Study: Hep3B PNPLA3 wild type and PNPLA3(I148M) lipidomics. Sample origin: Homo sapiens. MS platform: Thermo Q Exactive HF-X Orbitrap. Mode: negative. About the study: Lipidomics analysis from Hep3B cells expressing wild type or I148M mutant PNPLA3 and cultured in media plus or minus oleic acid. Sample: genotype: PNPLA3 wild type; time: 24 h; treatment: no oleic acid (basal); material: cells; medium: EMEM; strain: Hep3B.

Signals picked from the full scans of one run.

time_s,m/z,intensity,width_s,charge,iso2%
983,701.5081,3.4e4,34,-,-
984,1129.6245,6.4e4,17,1,-
984,734.5924,4.8e4,7,-,-
984,1009.6237,4.2e4,14,-,-
984,983.8404,1.4e5,7,1,-
984,1051.8267,1.3e5,8,1,32
984,666.6043,5.7e4,6,-,-
985,850.6334,5.7e4,9,1,-
986,1221.8197,8.5e4,6,1,-
986,248.8880,3.8e4,39,-,-
987,1134.7858,2.5e5,5,1,30
987,1316.7674,1.6e5,6,1,38
987,1384.7529,7.6e4,5,1,-
987,778.6377,6.2e4,9,-,-
987,985.8467,4.2e4,5,-,-
987,939.6796,4.2e4,13,-,-
987,1197.7832,4.0e4,6,-,-
987,595.3250,3.8e4,12,-,-
988,830.6071,1.6e5,7,1,-
988,1170.7638,1.3e5,5,1,51
988,1264.7509,4.0e4,4,1,-
989,871.6915,2.8e5,21,-,-
989,214.4459,6.4e4,17,-,-
989,1494.9403,5.7e4,8,1,-
989,812.6197,4.0e4,12,-,-
989,239.1287,3.5e4,44,-,-
990,760.6082,2.1e5,5,1,-
991,692.6199,3.2e5,5,1,9
992,910.6594,3.0e5,8,1,25
992,796.6684,8.6e4,7,-,-
992,753.5315,7.5e4,5,-,-
992,685.5438,5.4e4,6,-,-
992,500.4383,5.3e4,22,-,-
992,942.6869,4.5e4,4,-,-
992,482.3358,4.1e4,10,-,-
992,874.7000,3.2e5,6,1,16
992,668.5760,1.1e5,5,1,41
992,632.5984,1.0e5,5,1,-
992,695.5946,9.1e4,5,1,-
992,835.6821,4.5e4,17,-,-
